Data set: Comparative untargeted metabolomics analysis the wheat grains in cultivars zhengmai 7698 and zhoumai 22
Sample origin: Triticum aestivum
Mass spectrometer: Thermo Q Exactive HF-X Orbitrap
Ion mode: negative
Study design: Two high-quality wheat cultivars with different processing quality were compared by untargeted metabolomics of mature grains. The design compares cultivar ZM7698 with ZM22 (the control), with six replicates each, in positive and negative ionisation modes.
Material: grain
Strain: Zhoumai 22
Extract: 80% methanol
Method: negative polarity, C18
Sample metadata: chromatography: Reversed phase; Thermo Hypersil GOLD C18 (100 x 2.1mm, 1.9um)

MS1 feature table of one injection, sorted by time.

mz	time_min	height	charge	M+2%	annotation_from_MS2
207.102	6.41	2.8e7	1	-	C12H15O3-
355.249	6.41	1.9e7	1	-
313.072	6.41	1.0e7	1	-
287.223	6.42	2.1e7	1	-
318.980	6.43	2.5e7	-	-
545.334	6.44	1.6e7	1	-
239.129	6.46	1.1e7	-	-
112.984	6.48	3.4e7	-	-
507.262	6.48	1.4e7	1	-
290.143	6.49	1.4e7	1	-
276.128	6.51	2.3e7	1	-
280.062	6.51	1.5e7	1	-
311.187	6.54	2.0e7	1	-
503.323	6.54	1.1e7	1	-
359.271	6.55	2.5e7	1	-
379.211	6.55	1.0e7	-	-
112.984	6.57	3.7e7	-	-
309.171	6.60	1.5e7	1	-
313.239	6.61	2.1e7	1	-
309.207	6.63	7.8e7	1	2
377.195	6.63	2.2e7	1	-
253.051	6.63	1.3e7	1	-
325.202	6.64	1.5e7	1	-
293.176	6.65	1.2e7	1	-
311.223	6.67	4.9e7	1	2
379.211	6.67	1.3e7	1	-
307.192	6.69	5.9e7	1	3
112.984	6.69	3.8e7	-	-
375.179	6.69	1.2e7	1	-
368.977	6.73	1.9e7	1	-
263.165	6.76	1.6e7	1	-
285.126	6.84	1.3e7	1	-
112.985	6.86	4.0e7	-	-
433.281	6.90	1.9e7	1	4
313.239	6.91	2.0e8	1	2
381.226	6.91	4.7e7	1	3
449.214	6.91	1.1e7	1	-
194.082	6.93	3.0e7	1	-	C10H12NO3-
311.223	7.04	5.7e7	1	-
418.974	7.06	1.6e7	1	-
491.267	7.11	3.8e7	1	6
112.984	7.15	4.1e7	-	-
379.210	7.17	1.6e7	1	-
266.104	7.19	1.2e7	1	-
381.226	7.20	3.6e7	1	3
313.239	7.21	1.7e8	1	2
112.984	7.26	4.1e7	-	-
233.155	7.26	1.7e7	1	-
112.984	7.33	4.0e7	-	-
174.955	7.39	4.2e7	1	1
242.943	7.43	1.0e7	-	-
112.984	7.47	4.0e7	-	-
417.229	7.50	1.8e8	1	5
485.216	7.50	3.1e7	1	6
507.198	7.50	2.3e7	1	5
575.185	7.50	1.1e7	1	7
736.493	7.51	1.3e7	1	14
293.212	7.56	7.0e7	1	2
361.200	7.56	2.4e7	1	3
439.210	7.56	1.3e7	1	4
112.984	7.58	4.0e7	-	-
295.228	7.60	1.2e7	1	-
221.154	7.61	1.1e7	1	-
269.212	7.65	1.1e7	1	-
315.254	7.67	1.5e7	1	-
112.984	7.69	4.1e7	-	-
112.984	7.80	4.4e7	-	-
361.200	7.80	1.1e7	1	-
269.046	7.83	6.6e7	1	2
271.228	7.83	3.1e7	-	-	C16H31O3-
250.145	7.86	1.4e7	1	-
363.215	7.88	8.6e7	1	3
293.212	7.88	7.8e7	1	3
295.228	7.89	3.3e8	1	2
431.203	7.89	2.0e7	1	3
277.217	7.89	1.5e7	1	-
499.190	7.89	1.2e7	1	4
110.974	7.90	1.2e7	-	-
583.365	7.90	1.1e7	1	-
265.148	7.92	1.7e9	1	4
333.135	7.92	1.5e8	1	4
553.285	7.92	3.2e7	1	8
112.985	7.92	3.2e7	-	-
401.122	7.92	2.5e7	1	4
769.503	7.92	1.6e7	1	13	PG 36:4, C42H75O10P [M-H]-
745.503	7.92	1.5e7	-	-	PG 34:2, C40H75O10P [M-H]-
537.098	7.92	1.5e7	1	4
804.577	7.92	1.4e7	1	-
469.110	7.93	2.0e7	1	3
395.105	7.93	1.0e7	1	-
110.975	7.97	1.3e7	-	-
269.212	8.00	1.0e7	1	-
311.223	8.11	1.8e7	1	-
333.205	8.11	1.1e7	1	-
378.918	8.13	1.0e7	-	-
112.984	8.16	4.6e7	-	-
271.228	8.17	5.1e7	1	2
339.215	8.17	1.5e7	1	-
311.202	8.20	1.2e7	1	-
721.366	8.21	2.0e7	1	11
675.360	8.21	1.6e7	1	9
363.215	8.21	1.0e7	1	-
295.228	8.22	4.6e7	1	-
243.196	8.24	1.3e7	1	-
375.327	8.24	1.1e7	1	4
112.984	8.27	4.7e7	-	-
297.243	8.34	3.5e8	1	2
365.231	8.34	9.2e7	1	3
433.218	8.34	2.0e7	1	4
501.206	8.34	1.4e7	1	5
309.174	8.36	3.1e7	1	-
112.984	8.39	4.4e7	-	-
311.169	8.44	1.9e7	1	5
112.984	8.44	4.6e7	-	-
562.315	8.44	1.6e7	1	6	LPC 18:3, C26H48NO7P [M+HCOO]-
474.263	8.48	4.0e7	1	4
441.301	8.51	1.8e7	1	5
723.381	8.52	8.2e7	1	10
677.376	8.52	6.3e7	1	10
559.312	8.52	3.6e7	1	6
277.217	8.52	1.8e7	1	-
791.369	8.52	1.8e7	1	11
353.200	8.58	1.9e7	1	4
512.299	8.65	1.2e7	-	-	LPC 14:0, C22H46NO7P [M+HCOO]-
505.257	8.66	3.0e7	1	5
562.315	8.68	9.8e7	1	6
502.294	8.68	4.9e7	1	5
630.303	8.68	1.3e7	1	8
666.060	8.69	1.3e8	1	14
723.381	8.70	3.2e8	1	10
677.376	8.70	2.5e8	1	9
828.576	8.70	6.7e7	1	14
791.369	8.70	6.5e7	1	12
397.135	8.70	3.4e7	1	4
859.356	8.70	1.8e7	1	11
745.363	8.70	1.4e7	1	10
768.555	8.70	1.4e7	1	13
415.146	8.70	1.3e7	1	4
713.352	8.71	1.1e7	1	33
393.276	8.73	2.2e7	1	4
269.212	8.74	1.1e7	1	-
431.220	8.76	1.3e7	1	-
476.278	8.78	9.4e7	1	4
544.266	8.78	2.6e7	1	5
112.984	8.82	4.4e7	-	-
297.243	8.83	1.2e7	1	-
561.328	8.85	8.7e7	1	6
515.322	8.85	1.3e7	1	7
344.280	8.85	1.2e7	1	-
112.984	8.86	4.9e7	-	-
588.898	8.86	1.7e7	-	-
656.886	8.86	9.9e6	-	-
316.948	8.87	5.0e7	-	-
384.935	8.87	3.1e7	1	-
452.923	8.88	2.4e7	-	-
529.302	8.91	1.5e7	1	6
520.910	8.92	2.1e7	-	-
595.289	8.95	3.7e7	1	-
538.315	8.96	1.1e7	1	-
564.331	8.97	2.6e8	1	6
632.318	8.97	3.0e7	1	7	C28H52NNaO11P-
700.306	8.97	1.4e7	1	6
504.310	8.98	1.0e8	1	5
995.611	8.98	1.6e7	1	18
612.253	8.99	3.1e7	1	6
325.184	8.99	2.1e7	1	4
476.278	9.00	8.4e8	1	4
544.266	9.00	1.2e8	1	5
520.268	9.00	4.9e7	1	5
680.241	9.00	2.0e7	1	8
748.228	9.00	1.2e7	1	-
542.250	9.00	1.2e7	1	-
435.210	9.01	1.2e7	1	-
561.328	9.03	3.7e8	1	7
279.233	9.03	2.0e8	1	2
515.322	9.03	6.7e7	1	7
490.294	9.03	1.9e7	1	-
253.093	9.03	1.1e7	1	-
293.179	9.04	3.5e8	1	5
699.381	9.04	2.8e7	1	9
653.375	9.04	2.5e7	1	8
629.316	9.04	1.3e7	1	7
507.273	9.05	1.1e8	1	5
361.166	9.05	2.9e7	1	5
575.260	9.06	1.4e7	1	6
766.539	9.08	2.6e7	1	-
452.278	9.12	2.0e7	1	4
271.228	9.16	1.7e7	1	-	C16H31O3-
433.236	9.16	1.6e7	1	-	C21H39O7P [M-H]-
526.315	9.16	1.6e7	1	3
894.548	9.16	1.3e7	-	-
110.975	9.16	1.2e7	-	-
826.561	9.17	1.1e8	1	-
368.280	9.20	3.8e7	1	4
632.318	9.21	8.9e7	1	7	C28H52NNaO11P-
279.233	9.21	6.6e7	1	2
1151.650	9.21	2.1e7	1	27
1345.891	9.21	1.1e7	1	71
554.302	9.21	1.0e7	-	-
564.331	9.22	1.1e9	1	6
